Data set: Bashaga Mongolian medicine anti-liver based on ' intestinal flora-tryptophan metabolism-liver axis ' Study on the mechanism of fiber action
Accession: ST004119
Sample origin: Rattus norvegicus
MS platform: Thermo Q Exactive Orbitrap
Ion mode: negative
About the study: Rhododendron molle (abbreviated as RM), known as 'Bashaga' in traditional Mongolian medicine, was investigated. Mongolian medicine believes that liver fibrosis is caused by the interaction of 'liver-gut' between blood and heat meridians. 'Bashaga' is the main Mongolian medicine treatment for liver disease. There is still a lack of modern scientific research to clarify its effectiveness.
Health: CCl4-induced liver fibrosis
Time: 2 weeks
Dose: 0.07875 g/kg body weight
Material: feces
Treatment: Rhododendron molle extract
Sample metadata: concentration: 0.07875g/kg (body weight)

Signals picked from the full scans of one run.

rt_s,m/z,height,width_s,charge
528,552.367,7.8e4,9,-
528,336.858,6.4e4,15,-
528,217.865,6.3e4,28,-
528,565.374,5.2e4,9,-
528,356.130,3.3e4,26,-
528,547.363,2.7e4,24,-
528,116.024,2.6e4,39,-
530,455.241,3.7e5,15,1
530,456.069,1.1e5,11,-
530,458.067,1.1e5,11,-
530,441.158,1.1e5,11,-
530,825.425,5.8e4,13,-
530,326.188,5.7e4,73,-
530,622.408,5.5e4,15,-
530,305.176,5.3e4,17,-
530,487.306,5.2e4,13,-
530,466.098,4.3e4,9,-
530,236.817,3.8e4,24,-
530,668.424,3.5e4,24,-
530,307.856,3.1e4,24,-
532,477.195,4.5e5,9,-
532,450.268,4.1e5,9,-
532,445.257,3.3e5,7,-
532,395.153,3.1e5,11,1
532,507.317,2.5e5,11,1
532,424.156,2.1e5,11,1
532,414.127,1.6e5,11,-
532,605.406,1.4e5,9,-
532,525.321,1.2e5,9,-
532,470.312,1.2e5,9,-
532,497.290,9.6e4,32,1
532,443.293,9.3e4,9,-
532,467.241,6.5e4,9,-
532,443.159,6.2e4,13,-
532,416.124,4.2e4,15,-
532,215.001,3.4e4,39,-
532,197.963,3.0e4,24,-
534,173.925,1.8e5,35,-
534,471.380,1.3e5,13,-
534,607.321,8.3e4,9,-
534,590.330,6.3e4,9,-
534,119.906,6.2e4,39,-
534,627.482,4.5e4,15,-
534,551.337,4.5e4,26,-
534,383.189,3.8e4,22,-
534,413.881,3.3e4,17,-
534,231.943,3.2e4,41,-
534,174.863,2.9e4,37,-
534,267.928,2.9e4,37,-
534,246.864,2.7e4,11,-
537,431.317,5.1e5,9,1
537,433.296,2.9e5,9,-
537,554.318,1.8e5,13,1
537,398.327,1.4e5,7,-
537,343.231,1.4e5,15,-
537,527.300,1.2e5,11,-
537,450.299,1.0e5,7,-
537,491.322,8.5e4,11,-
537,319.228,7.1e4,9,-
537,511.309,6.7e4,19,-
537,469.295,4.7e4,20,-
537,201.858,4.2e4,20,-
539,480.309,3.3e5,9,-
539,318.069,3.1e5,9,-
539,739.412,2.2e5,7,-
539,371.244,9.4e4,7,-
539,343.249,8.3e4,7,-
539,495.278,5.9e4,11,-
539,483.273,5.9e4,9,-
539,402.268,5.0e4,9,-
539,407.280,4.9e4,11,-
539,605.314,4.7e4,13,-
539,379.216,4.4e4,17,-
539,315.254,4.4e4,9,-
539,411.881,4.0e4,82,-
539,435.311,3.8e4,28,-
541,224.826,3.8e5,9,-
541,222.829,3.8e5,9,-
541,476.278,3.4e5,15,1
541,153.867,2.5e5,97,-
541,201.801,2.5e5,9,-
541,404.280,1.4e5,15,-
541,193.815,1.4e5,11,-
541,216.880,1.4e5,54,-
541,247.892,1.0e5,9,-
541,218.876,1.0e5,11,-
541,537.289,8.7e4,17,-
541,443.316,7.5e4,11,-
541,259.816,6.2e4,9,-
541,191.107,4.8e4,45,-
541,229.916,4.7e4,67,-
541,163.913,4.2e4,93,-
541,509.328,4.0e4,15,-
541,265.951,2.8e4,26,-
543,496.375,9.3e4,13,-
543,469.332,9.1e4,11,-
543,515.060,6.5e4,11,-
543,374.132,5.4e4,39,-
543,405.177,4.7e4,15,-
543,328.904,3.7e4,35,-
543,447.348,3.6e4,26,-
545,271.228,4.7e5,9,-
545,521.294,3.6e5,15,1
545,463.379,3.4e5,19,1
545,363.221,2.7e5,15,1
545,430.300,1.2e5,9,-
545,434.153,1.1e5,6,-
545,410.253,1.1e5,15,-
545,442.189,9.0e4,15,-
545,517.057,7.8e4,13,-
545,427.242,5.0e4,11,-
545,405.261,5.0e4,13,-
545,531.371,4.4e4,15,-
545,409.296,3.2e4,13,-
545,328.052,3.0e4,13,-
547,460.101,2.3e5,9,-
547,155.865,1.7e5,69,-
547,347.259,1.3e5,11,-
547,298.239,1.1e5,11,-
547,331.231,9.3e4,13,-
547,621.437,8.2e4,102,-
547,333.135,7.1e4,17,-
547,473.363,6.0e4,13,-
547,116.932,5.8e4,50,-
547,177.844,5.1e4,21,-
547,608.461,4.7e4,11,-
547,550.282,4.7e4,15,-
547,353.215,4.6e4,17,-
547,179.841,4.3e4,24,-
547,162.913,4.3e4,22,-
547,284.841,3.6e4,35,-
550,560.193,4.7e5,9,-
550,521.221,3.8e5,9,-
550,375.290,3.5e5,9,-
550,421.296,3.5e5,9,-
550,494.190,3.2e5,9,1
550,536.132,2.1e5,9,-
550,504.218,1.9e5,9,-
550,538.128,1.6e5,9,-
550,146.922,1.3e5,106,-
550,350.126,1.1e5,15,-
550,601.411,8.0e4,9,-
550,323.259,6.5e4,13,-
550,624.456,6.1e4,71,-
550,595.288,4.5e4,9,-
550,796.533,3.9e4,30,-
550,133.922,3.0e4,28,-
550,384.357,2.8e4,11,-
552,459.348,4.7e5,11,1
552,459.312,2.3e5,13,-
552,543.369,1.5e5,6,-
552,296.231,1.0e5,9,-
552,489.359,9.8e4,17,1
552,387.290,8.9e4,11,-
552,435.348,8.2e4,15,-
552,533.385,7.0e4,77,-
552,487.343,5.4e4,13,-
552,776.513,5.1e4,9,-
552,121.943,4.8e4,30,-
552,217.853,4.5e4,22,-
552,509.383,4.3e4,11,-
552,763.536,4.2e4,24,-
552,145.930,3.5e4,17,-
552,207.102,3.3e4,32,-
552,226.830,3.1e4,37,-
554,250.145,4.0e5,9,-
554,352.135,1.6e5,9,-
554,463.289,7.5e4,39,-
554,579.426,3.6e4,47,-
556,461.327,2.6e5,11,-
556,519.278,1.5e5,17,-
556,623.452,1.4e5,78,-
556,160.934,7.0e4,69,-
556,517.337,6.8e4,13,-
556,609.473,6.4e4,13,-
558,701.450,5.3e5,6,-
558,621.507,5.1e5,6,-
558,434.153,4.7e5,9,-
558,383.220,4.7e5,9,-
558,447.189,4.5e5,11,1
558,467.172,4.3e5,9,1
558,533.258,3.9e5,15,1
558,464.094,3.6e5,13,-
558,335.236,3.5e5,6,-
558,442.295,3.5e5,6,1
558,113.925,3.4e5,47,-
558,428.187,3.3e5,11,-
558,499.109,3.3e5,11,1
558,568.362,3.2e5,9,-
558,440.187,3.0e5,11,-
558,479.337,2.9e5,17,1
558,118.926,2.6e5,60,-
558,467.157,2.5e5,9,-
558,443.316,2.5e5,8,-
558,580.333,2.5e5,13,1
558,548.297,2.3e5,9,-
558,403.179,1.9e5,11,-
558,444.181,1.9e5,11,-
558,436.150,1.8e5,13,-
558,457.296,1.6e5,15,-
558,553.316,1.6e5,9,-
558,529.320,1.6e5,13,-
558,535.400,1.5e5,30,-
558,389.155,1.5e5,6,-
558,428.118,1.5e5,13,-
558,380.187,1.3e5,13,-
558,464.180,1.3e5,15,-
558,457.143,1.3e5,13,-
558,501.320,1.2e5,21,-
558,760.518,1.2e5,137,-
558,442.165,1.1e5,13,-
558,441.268,1.1e5,17,-
558,533.291,1.0e5,17,-
558,503.136,9.9e4,6,-
558,471.273,9.6e4,13,-
558,966.574,9.3e4,11,-
558,429.216,5.5e4,17,-
558,619.421,3.8e4,30,-
560,539.335,5.0e5,11,-
560,433.296,3.1e5,11,-
560,455.317,2.5e5,11,1
560,507.369,2.5e5,30,-
560,461.364,1.8e5,11,-
560,515.177,9.5e4,8,-
560,492.342,8.7e4,15,-
560,458.295,8.4e4,8,-
560,365.270,3.3e4,13,-
562,451.327,3.7e5,11,-
562,556.325,2.9e5,9,-
562,571.273,2.8e5,9,1
562,447.312,2.2e5,11,-
562,745.434,1.8e5,9,-
562,718.414,1.1e5,9,-
562,337.206,8.7e4,45,-
562,493.262,6.8e4,17,-
562,567.096,6.6e4,17,-
562,425.205,4.2e4,8,-
564,503.210,3.1e5,11,-
564,118.926,2.9e5,17,-
564,496.328,2.4e5,9,-
564,170.832,1.4e5,11,-
564,598.298,1.2e5,17,-
564,120.895,8.6e4,17,-
564,643.203,8.0e4,6,-
564,469.309,7.8e4,6,-
564,172.830,7.0e4,13,-
564,522.390,5.9e4,9,-
564,119.899,5.1e4,6,-
564,148.969,4.4e4,32,-
567,604.195,4.5e5,9,1
567,112.984,4.3e5,93,-
567,413.268,3.9e5,9,1
567,150.888,3.3e5,19,-
567,583.458,3.0e5,9,1
567,243.899,2.7e5,56,-
567,459.273,2.7e5,7,-
567,118.898,2.1e5,28,-
567,336.254,2.0e5,9,-
567,667.421,1.9e5,9,1
567,173.925,1.6e5,13,-
567,608.189,1.3e5,9,-
567,439.252,1.3e5,11,-
567,171.946,1.3e5,45,-
567,152.885,1.1e5,15,-
567,216.880,8.3e4,15,-
567,329.028,7.7e4,34,-
567,394.890,6.9e4,15,-
567,301.033,6.6e4,19,-
567,258.916,6.2e4,39,-
567,326.903,6.1e4,17,-
567,180.839,5.7e4,17,-
567,536.312,5.5e4,9,-
567,119.906,5.1e4,11,-
567,197.889,4.3e4,15,-
567,151.889,3.8e4,13,-
567,353.143,3.8e4,13,-
569,389.270,4.0e5,11,1
569,476.334,3.9e5,9,-
569,551.344,3.1e5,11,1
569,431.317,2.1e5,21,-
569,409.296,1.7e5,9,-
569,449.315,1.7e5,9,-
569,463.216,1.6e5,11,-
569,129.935,1.1e5,17,-
569,384.161,8.8e4,62,-
569,405.301,8.2e4,11,-
569,163.896,7.2e4,13,-
569,325.111,5.3e4,11,-
569,229.916,4.6e4,15,-
569,136.909,3.9e4,19,-
569,529.352,3.6e4,7,-
569,116.893,3.6e4,49,-
569,371.225,3.3e4,9,-
569,441.231,2.9e4,9,-
571,647.362,1.9e5,19,1
571,525.325,1.2e5,45,1
571,312.254,1.2e5,9,-
571,293.249,1.1e5,13,-
571,421.332,8.2e4,13,-
571,148.918,6.8e4,128,-
571,508.372,6.7e4,45,-
571,226.909,4.0e4,21,-
571,235.926,3.9e4,15,-
571,157.930,3.8e4,19,-
573,257.212,3.0e5,11,-
573,473.327,2.9e5,9,1
573,401.270,2.8e5,11,-
573,313.111,1.7e5,9,-
573,591.319,1.6e5,9,-
573,342.114,1.2e5,17,-
573,489.322,7.3e4,9,-
573,447.348,6.9e4,11,-
573,511.306,5.6e4,13,-
573,603.426,5.4e4,39,-
573,714.471,5.1e4,19,-
573,235.844,4.6e4,77,-
573,215.001,4.5e4,11,-
573,338.859,3.8e4,15,-
573,417.210,3.1e4,11,-
573,425.257,2.8e4,17,-
573,162.913,2.7e4,30,-
573,358.842,2.7e4,13,-
573,200.851,2.6e4,11,-
575,469.257,1.1e5,24,-
575,457.332,1.0e5,11,-
575,485.327,7.0e4,15,-
575,627.484,5.8e4,15,-
575,487.343,3.8e4,21,-
575,550.282,3.5e4,30,-
575,624.455,2.6e4,26,-
577,443.174,3.9e5,15,1
577,458.085,3.2e5,6,3
577,395.174,2.9e5,13,-
577,473.364,2.6e5,21,1
577,413.164,2.2e5,6,-
577,447.169,1.5e5,8,-
577,442.166,1.2e5,6,-
577,410.328,1.1e5,6,-
577,471.311,8.6e4,13,-
577,573.416,6.2e4,8,-
580,537.320,2.6e5,8,1
580,325.275,2.5e5,13,1
580,554.309,2.0e5,8,-
580,559.400,1.9e5,8,-
580,569.257,1.7e5,8,-
580,585.352,1.4e5,11,-
580,636.349,1.3e5,11,-
580,640.292,1.0e5,8,-
580,437.327,8.8e4,15,-
580,508.340,8.1e4,8,-
580,115.915,6.0e4,62,-
580,499.309,5.7e4,21,-
580,312.172,3.5e4,21,-
582,605.442,1.1e5,92,1
582,513.320,7.7e4,15,-
582,496.328,6.4e4,13,-
582,384.357,5.0e4,21,-
582,557.315,4.1e4,15,-
582,637.468,3.5e4,19,-
582,148.938,2.8e4,45,-
584,467.314,2.3e5,11,1
584,321.243,2.1e5,8,-
584,388.307,1.4e5,13,-
584,429.301,8.2e4,13,-
584,419.317,7.6e4,6,-
584,643.420,5.2e4,6,-
586,117.918,2.9e5,47,-
586,118.926,2.6e5,13,-
586,354.150,1.6e5,6,-
586,551.343,1.5e5,11,-
586,407.202,1.2e5,9,-
586,459.425,6.4e4,19,-
586,370.145,6.2e4,6,-
586,265.133,5.5e4,15,-
586,174.863,5.4e4,13,-
586,523.308,5.2e4,32,-
586,411.881,3.6e4,34,-
586,248.922,3.5e4,15,-
588,475.343,5.0e5,9,1
588,333.135,2.7e5,19,1
588,350.270,2.2e5,9,-
588,350.125,2.2e5,17,-
588,398.291,1.7e5,6,-
588,439.246,1.5e5,21,1
588,352.286,1.1e5,9,-
588,356.281,1.0e5,17,-
588,351.127,9.8e4,11,-
588,532.302,7.8e4,6,-
588,599.320,7.8e4,24,-
588,463.343,6.4e4,13,-
588,461.364,6.1e4,9,-
588,571.400,5.9e4,15,-
588,234.158,3.9e4,19,-
588,440.136,3.6e4,11,-
590,459.312,3.3e5,9,1
590,418.296,3.1e5,9,-
590,146.922,1.1e5,17,-
590,621.400,1.0e5,9,-
590,365.073,7.6e4,17,-
590,417.301,7.3e4,21,-
